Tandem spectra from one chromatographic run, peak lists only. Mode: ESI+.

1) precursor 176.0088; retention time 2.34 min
{"peaks": {"95.0090": 100, "116.0049": 54, "104.0153": 37, "86.0042": 21, "86.9934": 10, "76.9982": 8, "107.0046": 7, "96.0139": 7, "87.0249": 5, "95.0861": 5, "95.9988": 5, "102.9515": 5, "109.9869": 5, "87.1024": 4, "147.0072": 4, "77.9173": 3, "79.0219": 3, "110.9989": 3, "118.9491": 3}}

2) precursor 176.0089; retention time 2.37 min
{"peaks": {"95.0090": 100, "104.0138": 36, "86.0031": 34, "116.0051": 14, "125.0101": 10, "146.0067": 9, "86.9913": 7, "107.0014": 7, "96.0099": 7, "79.0218": 5, "97.0054": 5, "80.0331": 4, "76.9962": 4, "105.0162": 4, "71.0059": 4, "74.9722": 3, "137.0020": 3, "97.9923": 3}}

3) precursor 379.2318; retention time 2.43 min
{"peaks": {"107.0861": 100, "153.0900": 98, "95.0859": 70, "171.1020": 54, "113.0973": 43, "111.0798": 30, "83.0867": 30, "127.0746": 26, "81.0687": 21, "79.0528": 17, "99.0433": 16, "96.0453": 15, "113.0674": 14, "137.0971": 13, "171.0057": 13, "103.0527": 13, "109.0605": 12, "362.2321": 12, "79.0216": 11, "109.0996": 11, "108.0920": 11, "111.0473": 10, "165.0888": 10, "91.0544": 9, "154.0900": 9, "178.1199": 9, "97.0311": 9, "94.0743": 9}}

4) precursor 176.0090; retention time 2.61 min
{"peaks": {"95.0097": 100, "86.0031": 64, "116.0066": 29, "146.0070": 27, "104.0155": 27, "86.9917": 25, "95.9983": 12, "125.0086": 11, "107.0011": 7, "77.9877": 6, "118.9915": 5, "77.0058": 5, "136.9982": 4, "107.9900": 3}}

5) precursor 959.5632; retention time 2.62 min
{"peaks": {"218.1031": 100, "126.0546": 35, "200.0913": 34, "182.0800": 27, "724.4650": 17, "158.0809": 15, "140.0701": 8, "219.1079": 6, "141.0554": 6, "98.0627": 6, "236.1154": 5, "84.0437": 5, "201.0914": 5, "742.4933": 4}}

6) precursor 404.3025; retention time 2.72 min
{"peaks": {"341.1073": 100, "93.0689": 60, "368.2817": 54, "261.2210": 43, "325.1061": 34, "279.2385": 32, "95.0863": 31, "81.0734": 26, "297.1188": 23, "210.0630": 23, "109.1020": 23, "298.1063": 22, "107.0860": 22, "225.0942": 22, "226.0963": 21, "255.0634": 21, "121.1004": 20, "256.0788": 19, "161.1297": 19, "369.2829": 18, "224.0846": 18, "313.1079": 18, "327.0835": 17, "277.2156": 17, "297.0719": 17, "149.0927": 17, "79.0536": 17, "211.0784": 16}}

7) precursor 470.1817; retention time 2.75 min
{"peaks": {"138.0555": 100, "144.0658": 40, "168.0653": 22, "126.0542": 22, "186.0776": 22, "221.0970": 20, "203.0868": 19, "193.1002": 19, "204.0876": 18, "249.0898": 17, "115.0558": 16, "96.0454": 14, "205.0991": 14, "109.0288": 11, "202.0747": 8, "97.0287": 7, "105.0361": 7, "179.0349": 6, "155.0629": 6, "139.0533": 6, "222.1058": 4, "250.0947": 4, "127.0358": 3, "190.0747": 3, "167.0351": 3, "81.0362": 3, "143.0475": 3}}

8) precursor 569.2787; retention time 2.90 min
{"peaks": {"491.2679": 100, "491.7689": 43, "200.0909": 12, "126.0557": 12, "218.1033": 12, "140.0707": 10, "565.3501": 10, "158.0825": 10, "492.2734": 9, "182.0822": 7, "492.7685": 7, "549.3069": 6, "373.7112": 5, "566.3439": 5, "158.0119": 5, "547.3285": 5, "84.0433": 4, "383.2118": 4, "567.3206": 4, "382.7122": 4, "284.1827": 4, "232.0456": 3, "529.3130": 3}}

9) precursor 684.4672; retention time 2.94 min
{"peaks": {"684.4713": 100, "126.0564": 30, "176.0930": 25, "158.0804": 23, "437.3380": 11, "140.0700": 10, "141.0747": 9, "84.0424": 9, "217.1484": 8, "491.3682": 8, "80.0472": 8, "351.2719": 7, "200.0993": 6, "175.8353": 6, "177.1647": 6, "214.1679": 6, "109.1050": 6, "229.0935": 6, "419.3287": 6, "177.0900": 6, "112.0763": 6, "550.4047": 6, "211.1478": 6, "119.0849": 6, "125.0995": 6, "315.1712": 6, "504.4193": 5, "411.3297": 5}}

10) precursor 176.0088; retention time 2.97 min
{"peaks": {"95.0093": 100, "116.0056": 28, "86.0040": 24, "104.0132": 22, "77.0000": 12, "77.9877": 8, "146.0081": 7, "125.0118": 7, "86.9927": 4, "96.0043": 4, "74.9838": 4, "107.0017": 4, "87.9979": 3}}

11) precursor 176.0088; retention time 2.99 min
{"peaks": {"95.0094": 100, "104.0166": 39, "86.0028": 38, "116.0055": 35, "146.0066": 14, "86.9934": 13, "76.9980": 8, "103.9952": 8, "87.9931": 7, "76.9877": 7, "107.9911": 7, "105.0162": 6, "108.0077": 5, "97.9852": 5, "91.9778": 5, "109.9790": 5, "78.9953": 4, "85.9523": 4, "118.9437": 4, "107.0004": 3}}

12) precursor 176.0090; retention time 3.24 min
{"peaks": {"95.0092": 100, "86.0028": 47, "104.0159": 34, "116.0048": 30, "86.9924": 24, "76.9971": 21, "77.9907": 13, "107.0021": 11, "95.9987": 10, "116.1504": 9, "125.0120": 8, "107.9895": 5, "100.9390": 5, "102.9298": 5, "146.0090": 5, "129.0002": 4, "117.9964": 4}}

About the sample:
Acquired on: Maxis II HD Bruker q-TOF
Material: 5-[(E)-3-hydroxy-3-methylbut-1-enyl]-2-methylcyclohex-5-ene-1,2,4-triol
Run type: standard
Project: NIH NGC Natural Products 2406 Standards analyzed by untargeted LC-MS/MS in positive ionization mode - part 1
